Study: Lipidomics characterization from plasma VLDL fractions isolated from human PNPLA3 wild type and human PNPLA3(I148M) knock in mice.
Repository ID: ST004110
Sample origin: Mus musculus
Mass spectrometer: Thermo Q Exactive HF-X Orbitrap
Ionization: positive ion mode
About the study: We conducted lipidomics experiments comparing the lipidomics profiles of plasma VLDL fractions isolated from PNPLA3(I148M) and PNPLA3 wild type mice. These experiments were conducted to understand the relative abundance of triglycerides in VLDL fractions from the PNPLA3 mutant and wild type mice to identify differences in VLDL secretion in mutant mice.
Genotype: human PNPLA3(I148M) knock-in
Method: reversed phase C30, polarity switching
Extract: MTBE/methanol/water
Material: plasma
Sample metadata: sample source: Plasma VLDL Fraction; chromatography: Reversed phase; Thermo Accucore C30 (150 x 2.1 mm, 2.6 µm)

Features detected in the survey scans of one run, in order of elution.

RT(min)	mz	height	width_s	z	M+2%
17.79	302.2338	9.8e4	11	-	-
17.79	301.1261	9.7e4	5	-	-
17.80	261.1962	1.3e5	10	-	-
17.80	204.1240	1.2e5	6	-	-
17.80	1000.9028	1.1e5	12	-	-
17.82	235.1301	2.3e5	380	-	-
17.83	265.1324	1.3e5	12	-	-
17.83	578.5703	1.3e5	12	-	-
17.85	801.6847	2.0e5	9	-	-
17.85	217.1197	1.1e5	22	-	-
17.86	295.2243	1.7e5	203	-	-
17.86	343.2457	1.4e5	53	-	-
17.88	214.0500	2.1e5	268	-	-
17.88	564.5361	1.3e5	52	-	-
17.88	407.3348	1.3e5	21	-	-
17.88	265.1266	1.2e5	5	-	-
17.88	278.2690	1.1e5	14	-	-
17.88	240.1080	1.1e5	20	-	-
17.89	349.2346	1.2e5	11	-	-
17.89	740.5788	1.2e5	6	-	-
17.89	790.5901	1.2e5	7	-	-
17.89	242.0348	1.0e5	12	-	-
17.91	453.3982	1.5e5	410	-	-
17.91	392.2878	1.3e5	19	-	-
17.91	353.1931	1.3e5	10	-	-
17.91	356.9094	1.2e5	8	-	-
17.91	369.3491	1.0e5	6	-	-
17.92	338.1080	1.7e5	93	-	-
17.92	220.9346	1.3e5	37	-	-
17.92	210.0985	1.1e5	24	-	-
17.92	264.1812	1.1e5	11	-	-
17.92	510.4030	9.8e4	10	-	-
17.94	212.1587	2.4e5	472	-	-
17.94	1052.9482	1.3e5	4	-	-
17.94	321.2643	1.2e5	17	-	-
17.94	216.1457	1.2e5	13	-	-
17.94	261.1961	1.1e5	5	-	-
17.94	366.1394	1.0e5	30	-	-
17.95	1055.9447	3.7e5	7	1	-
17.95	563.5336	3.3e5	127	-	-
17.95	409.2550	1.7e5	30	-	-
17.95	1026.9348	1.6e5	5	-	-
17.95	281.1722	1.4e5	56	-	-
17.95	1011.9170	1.3e5	3	-	-
17.95	390.2980	1.2e5	20	-	-
17.97	313.9962	1.8e5	183	-	-
17.97	801.4942	1.2e5	4	-	-
17.97	286.2376	1.1e5	26	-	-
17.98	432.2383	1.4e5	12	-	-
17.98	541.4508	1.3e5	9	-	-
17.98	320.2558	9.7e4	8	-	-
17.99	648.6292	2.2e5	4	1	-
17.99	668.6179	1.3e5	16	-	-
17.99	309.1672	1.1e5	18	-	-
17.99	487.3608	1.1e5	13	-	-
17.99	785.6887	1.0e5	8	-	-
18.01	987.8450	1.1e5	4	-	-
18.02	258.1561	1.3e5	31	-	-
18.04	257.1142	1.4e5	10	-	-
18.04	270.1559	1.0e5	21	-	-
18.05	357.1517	1.4e5	8	-	-
18.05	211.0927	1.3e5	9	-	-
18.05	210.0850	1.1e5	8	-	-
18.07	297.1671	1.5e5	254	-	-
18.07	256.0870	1.2e5	19	-	-
18.08	503.4937	1.6e5	117	-	-
18.08	744.6736	1.5e5	15	-	-
18.08	333.2397	1.3e5	43	-	-
18.08	229.1913	1.3e5	6	-	-
18.08	759.6742	1.1e5	7	-	-
18.08	263.2230	1.0e5	13	-	-
18.10	212.1758	1.4e5	11	-	-
18.10	271.1765	1.2e5	51	-	-
18.10	222.1349	1.2e5	9	-	-
18.10	294.2278	1.2e5	11	-	-
18.10	585.4776	1.0e5	7	-	-
18.11	381.3404	1.4e5	19	-	-
18.11	801.4945	1.3e5	7	-	-
18.11	275.1466	1.3e5	20	-	-
18.11	240.1899	1.2e5	24	-	-
18.11	251.1253	1.2e5	6	-	-
18.11	430.3644	1.2e5	35	-	-
18.11	204.1240	1.2e5	20	-	-
18.11	281.2335	1.2e5	22	-	-
18.11	321.2036	1.1e5	12	-	-
18.13	1125.3342	1.2e5	4	-	-
18.13	335.2554	1.2e5	19	-	-
18.13	248.1868	1.1e5	12	-	-
18.13	476.3068	1.1e5	9	-	-
18.13	278.1601	1.0e5	13	-	-
18.13	751.6333	1.0e5	7	-	-
18.14	714.6888	3.0e5	7	-	-
18.14	697.6611	1.8e5	4	-	-
18.14	1126.3358	1.8e5	4	1	-
18.14	1081.3088	1.2e5	4	-	-
18.14	243.0194	1.1e5	19	-	-
18.16	719.6466	4.0e5	13	1	-
18.16	1108.3254	1.7e5	4	-	-
18.16	297.2035	1.4e5	29	-	-
18.16	295.2243	1.3e5	10	-	-
18.17	534.5444	1.8e5	110	-	-
18.17	246.1203	1.4e5	64	-	-
18.17	265.1324	1.3e5	20	-	-
18.17	279.1575	1.1e5	21	-	-
18.17	367.1710	1.0e5	8	-	-
18.19	605.5994	2.3e5	139	-	-
18.19	337.1604	1.8e5	76	-	-
18.19	429.3189	1.5e5	141	-	-
18.19	263.1493	1.4e5	43	-	-
18.19	228.1457	1.2e5	28	-	-
18.19	277.2021	1.1e5	15	-	-
18.20	365.1923	1.6e5	26	-	-
18.20	378.3213	1.5e5	27	-	-
18.20	413.3237	1.3e5	19	-	-
18.20	341.1117	1.1e5	4	-	-
18.21	679.6353	1.5e5	11	-	-
18.21	541.4513	1.2e5	6	-	-
18.23	311.1445	1.1e5	18	-	-
18.24	218.1081	1.2e5	29	-	-
18.24	716.5528	1.2e5	8	-	-
18.26	369.2977	2.6e5	157	-	-
18.26	331.2092	1.8e5	147	-	-
18.26	255.1450	1.5e5	27	-	-
18.26	267.1930	1.3e5	36	-	-
18.26	305.1574	1.2e5	26	-	-
18.26	706.5943	1.1e5	5	-	-
18.26	392.2879	1.1e5	18	-	-
18.27	533.5411	3.6e5	142	-	-
18.27	293.2087	1.5e5	14	-	-
18.27	221.1012	1.5e5	209	-	-
18.27	281.1596	1.1e5	21	-	-
18.27	293.1969	1.0e5	5	-	-
18.29	360.3238	1.2e5	14	-	-
18.30	249.1462	1.3e5	10	-	-
18.32	221.1759	2.0e5	240	-	-
18.32	740.5782	1.6e5	18	-	-
18.32	747.5240	1.3e5	11	-	-
18.32	265.1267	1.2e5	11	-	-
18.32	274.2015	1.2e5	37	-	-
18.32	801.4947	1.1e5	8	-	-
18.32	790.5897	1.0e5	8	-	-
18.32	304.1211	1.0e5	9	-	-
18.33	228.1456	1.1e5	6	-	-
18.35	240.1081	1.0e5	16	-	-
18.35	503.4937	9.8e4	6	-	-
18.36	815.6999	3.7e5	12	1	-
18.36	364.3056	1.3e5	16	-	-
18.36	315.1225	1.2e5	21	-	-
18.38	277.0693	1.8e5	334	-	-
18.38	496.3851	1.5e5	19	-	-
18.38	263.1866	1.4e5	70	-	-
18.38	562.5760	1.1e5	9	-	-
18.38	245.1720	1.1e5	5	-	-
18.38	341.1118	1.1e5	11	-	-
18.38	225.1963	9.7e4	9	-	-
18.39	272.1856	1.0e5	5	-	-
18.41	283.1874	1.6e5	40	-	-
18.41	335.9784	1.4e5	21	-	-
18.42	201.1234	1.1e5	9	-	-
18.43	282.1176	1.5e5	62	-	-
18.43	341.1570	1.4e5	58	-	-
18.43	407.3348	1.0e5	10	-	-
18.45	373.1833	1.6e5	67	-	-
18.45	513.4197	1.4e5	86	-	-
18.45	409.1983	1.4e5	46	-	-
18.45	281.2336	1.3e5	17	-	-
18.45	751.6325	1.2e5	5	-	-
18.45	278.2690	1.1e5	18	-	-
18.45	294.2278	1.1e5	10	-	-
18.45	243.0193	1.1e5	9	-	-
18.46	1011.9184	2.0e5	5	1	-
18.46	224.1501	1.6e5	423	-	-
18.46	432.2385	1.4e5	32	-	-
18.46	668.6179	1.1e5	19	-	-
18.46	264.1811	1.1e5	18	-	-
18.46	353.1932	1.0e5	12	-	-
18.48	1052.9479	1.5e5	6	-	-
18.48	420.3320	1.5e5	247	-	-
18.48	275.1466	1.2e5	17	-	-
18.48	703.5397	1.2e5	6	-	-
18.48	419.3150	1.1e5	17	-	-
18.48	689.6441	1.1e5	11	-	-
18.48	267.1437	1.1e5	18	-	-
18.48	241.1546	9.6e4	11	-	-
18.49	1026.9316	2.9e5	6	1	-
18.49	270.1559	1.2e5	12	-	-
18.49	476.3069	1.1e5	26	-	-
18.49	285.1922	1.0e5	13	-	-
18.49	251.1253	1.0e5	8	-	-
18.49	362.9263	9.8e4	11	-	-
18.51	230.1239	3.8e5	348	-	-
18.51	210.1795	2.1e5	155	-	-
18.51	413.3237	1.5e5	74	-	-
18.51	212.1758	1.3e5	17	-	-
18.51	366.1395	1.1e5	8	-	-
18.54	209.1649	1.4e5	85	-	-
18.55	517.5100	1.1e5	10	-	-
18.57	659.5142	1.4e5	18	-	-
18.58	203.1504	1.2e5	35	-	-
18.58	211.1441	1.2e5	25	-	-
18.58	438.2278	1.1e5	10	-	-
18.58	267.1929	1.1e5	10	-	-
18.60	557.4463	1.3e5	17	-	-
18.61	294.9389	1.9e5	260	-	-
18.61	327.2018	1.1e5	11	-	-
18.61	341.1572	1.1e5	11	-	-
18.61	283.0702	1.0e5	14	-	-
18.63	341.2299	1.3e5	36	-	-
18.63	218.1081	1.2e5	11	-	-
18.63	266.1383	1.1e5	7	-	-
18.63	349.2344	9.7e4	4	-	-
18.64	297.2034	1.4e5	21	-	-
18.64	277.2020	1.3e5	38	-	-
18.64	536.5232	1.0e5	7	-	-
18.65	995.9110	1.7e5	4	-	-
18.65	207.1493	1.6e5	31	-	-
18.65	246.1202	1.4e5	12	-	-
18.65	814.7153	1.3e5	10	-	-
18.65	785.6883	1.2e5	24	-	-
18.65	294.2278	1.1e5	27	-	-
18.67	272.1855	1.2e5	18	-	-
18.67	264.1811	1.2e5	24	-	-
18.67	364.3052	1.0e5	4	-	-
18.68	279.1575	1.3e5	27	-	-
18.68	1017.8939	1.3e5	4	-	-
18.68	335.9782	1.2e5	33	-	-
18.71	210.0852	1.1e5	9	-	-
18.71	296.1709	1.0e5	8	-	-
18.73	302.2336	1.1e5	6	-	-
18.73	409.3717	9.7e4	6	-	-
18.74	378.3211	1.5e5	37	-	-
18.74	261.2424	1.4e5	53	-	-
18.76	356.2853	1.9e5	267	-	-
18.76	293.1722	1.4e5	11	-	-
18.76	315.1225	1.2e5	18	-	-
18.76	249.1332	1.1e5	6	-	-
18.76	251.2230	1.1e5	5	-	-
18.76	285.1922	1.0e5	6	-	-
18.77	399.3083	4.6e5	284	-	-
18.77	366.1393	1.6e5	5	-	-
18.77	487.3609	9.8e4	12	-	-
18.79	385.2926	2.0e5	268	-	-
18.79	321.2643	1.4e5	47	-	-
18.79	263.1492	1.4e5	39	-	-
18.79	497.4245	1.2e5	25	-	-
18.79	354.2852	1.1e5	10	-	-
18.80	766.7173	1.2e5	12	-	-
18.80	535.5028	1.0e5	7	-	-
18.82	647.5595	1.3e5	6	-	-
18.82	279.1573	1.1e5	4	-	-
18.82	617.6348	1.1e5	6	-	-
18.83	339.1392	3.0e5	243	-	-
18.83	408.3323	1.8e5	154	-	-
18.83	255.1450	1.7e5	76	-	-
18.83	293.2086	1.6e5	18	-	-
18.83	679.6353	1.5e5	27	-	-
18.83	301.1261	1.4e5	35	-	-
18.83	801.4948	1.3e5	19	-	-
18.83	517.5097	1.2e5	7	-	-
18.83	875.7576	1.2e5	6	-	-
18.83	419.3154	1.1e5	14	-	-
18.84	212.1758	1.4e5	20	-	-
18.84	238.1914	1.0e5	9	-	-
18.84	235.1175	9.8e4	7	-	-
18.86	219.1449	2.7e5	388	-	-
18.86	372.2803	2.0e5	144	-	-
18.86	245.1721	1.0e5	12	-	-
18.87	207.1492	1.5e5	20	-	-
18.87	432.2384	1.2e5	13	-	-
18.89	592.5676	1.2e5	6	-	-
18.90	443.3344	3.0e5	239	-	-
18.90	229.1048	1.6e5	40	-	-
18.90	251.1254	1.4e5	11	-	-
18.90	407.3348	1.3e5	12	-	-
18.92	425.2872	2.1e5	149	-	-
18.92	305.1574	1.3e5	7	-	-
18.92	261.1961	1.3e5	34	-	-
18.92	228.1170	1.1e5	13	-	-
18.93	341.2662	3.7e5	405	-	-
18.93	213.1710	1.7e5	344	-	-
18.93	329.1570	1.6e5	41	-	-
18.93	703.5403	1.4e5	7	-	-
18.93	295.2243	1.3e5	33	-	-
18.93	218.1080	1.2e5	15	-	-
18.95	476.3070	1.2e5	4	-	-
18.95	406.2929	1.1e5	8	-	-
18.96	203.1504	1.4e5	6	-	-
18.98	281.1596	1.6e5	23	-	-
18.98	339.2139	1.5e5	84	-	-
18.98	760.8639	1.5e5	5	-	-
18.98	210.0985	1.2e5	11	-	-
18.98	497.4245	1.2e5	8	-	-
18.98	274.2014	1.1e5	18	-	-
18.99	228.1456	1.2e5	17	-	-
18.99	409.3719	1.1e5	10	-	-
19.01	328.2846	1.1e5	11	-	-
19.02	452.3583	1.6e5	164	-	-
19.02	240.1080	1.3e5	16	-	-
19.02	245.1608	1.0e5	7	-	-
19.04	542.4268	1.6e5	386	-	-
19.04	659.5141	1.6e5	22	-	-
19.04	265.0035	1.5e5	51	-	-
19.04	647.6276	1.4e5	22	-	-
19.04	258.1561	1.3e5	54	-	-
19.04	366.1396	1.2e5	5	-	-
19.04	746.6614	1.2e5	11	-	-
19.04	466.3758	1.2e5	10	-	-
19.04	251.2230	1.1e5	16	-	-
19.05	265.1324	1.4e5	35	-	-
19.05	349.2344	1.4e5	6	-	-
19.05	751.6329	1.4e5	32	-	-
19.05	224.8414	1.3e5	43	-	-
19.06	238.1663	9.9e4	6	-	-
19.08	283.2243	2.9e5	258	-	-
19.08	661.6614	1.5e5	32	-	-
19.08	281.1722	1.4e5	43	-	-
19.08	557.4464	1.3e5	4	-	-
19.08	333.2397	1.3e5	17	-	-
19.08	240.1531	1.2e5	32	-	-
19.09	395.3544	3.2e5	50	-	-
19.09	650.6448	2.1e5	4	-	-
19.11	562.5757	1.2e5	20	-	-
19.11	373.1833	1.2e5	13	-	-
19.11	476.3068	1.1e5	6	-	-
19.11	297.2034	1.1e5	11	-	-
19.12	637.6250	1.7e5	279	-	-
19.12	941.7437	1.6e5	5	-	-
19.12	293.1722	1.5e5	44	-	-
19.12	785.6879	1.2e5	6	-	-
19.12	229.1913	1.2e5	13	-	-
19.14	309.1672	1.3e5	11	-	-
19.14	251.1253	1.2e5	17	-	-
19.14	270.1424	1.2e5	18	-	-
19.14	293.1969	1.2e5	20	-	-
19.14	220.9345	1.1e5	4	-	-
19.14	406.2930	1.1e5	13	-	-
19.15	970.8955	1.1e5	18	-	-
19.17	335.9782	1.3e5	17	-	-
19.17	278.2690	1.3e5	14	-	-
19.17	279.1576	1.1e5	9	-	-
19.17	531.5254	1.1e5	11	-	-
19.18	1017.8942	3.0e5	6	1	-
19.18	689.6434	1.9e5	86	-	-
19.18	293.2086	1.4e5	17	-	-
19.18	592.5678	1.3e5	21	-	-
19.18	343.1538	1.3e5	34	-	-
19.18	262.1132	1.2e5	7	-	-
19.18	723.5183	1.0e5	7	-	-
19.18	661.6614	9.8e4	9	-	-
19.20	270.1559	1.2e5	12	-	-
19.21	995.9123	2.5e5	10	1	-
19.21	496.3849	1.5e5	50	-	-
19.23	226.9515	3.3e5	287	-	-
19.23	327.2019	1.2e5	7	-	-
19.23	337.1982	1.2e5	12	-	-
19.23	295.2241	1.1e5	7	-	-
19.23	285.1923	9.9e4	4	-	-
19.24	761.6718	1.7e5	12	-	-
19.24	279.1440	1.3e5	16	-	-
19.24	327.3007	1.1e5	6	-	-
19.25	343.2458	1.4e5	42	-	-
19.27	381.3405	1.4e5	32	-	-
19.27	257.1143	1.0e5	9	-	-
19.27	476.3071	1.0e5	11	-	-
19.28	414.2698	1.6e5	138	-	-
19.28	264.1811	1.3e5	42	-	-
19.30	432.2806	1.6e5	310	-	-
19.30	204.1240	1.4e5	55	-	-
19.30	220.1058	1.4e5	17	-	-
19.30	333.2398	1.2e5	8	-	-
19.31	591.5650	3.1e5	105	-	-
19.31	297.2035	1.4e5	12	-	-
19.31	378.3213	1.3e5	29	-	-
19.31	222.1714	1.3e5	10	-	-
19.31	477.4784	1.1e5	11	-	-
19.33	338.2175	1.6e5	313	-	-
19.33	407.3351	1.3e5	4	-	-
19.33	249.1464	1.2e5	14	-	-
19.34	309.2034	1.8e5	219	-	-
19.36	213.1096	3.8e5	339	-	-
19.36	971.7100	1.8e5	4	-	-
19.36	740.5782	1.5e5	11	-	-
19.36	301.1261	1.5e5	36	-	-
19.36	513.4200	1.4e5	4	-	-
19.36	801.4948	1.4e5	28	-	-
19.36	263.1867	1.2e5	7	-	-
19.36	216.1457	1.2e5	11	-	-
19.36	444.3236	1.0e5	5	-	-
19.37	340.3322	1.5e5	4	-	-
19.37	440.3143	1.2e5	6	-	-
19.39	210.0851	1.6e5	58	-	-
19.39	219.1240	1.1e5	10	-	-
19.39	325.2599	1.0e5	12	-	-
19.40	212.1758	1.4e5	28	-	-
19.40	337.1603	1.2e5	12	-	-
19.40	890.7235	1.2e5	6	-	-
19.42	261.2424	1.3e5	16	-	-
19.42	265.1325	1.3e5	10	-	-
19.42	278.2690	1.1e5	9	-	-
19.43	916.7401	2.9e5	13	-	-
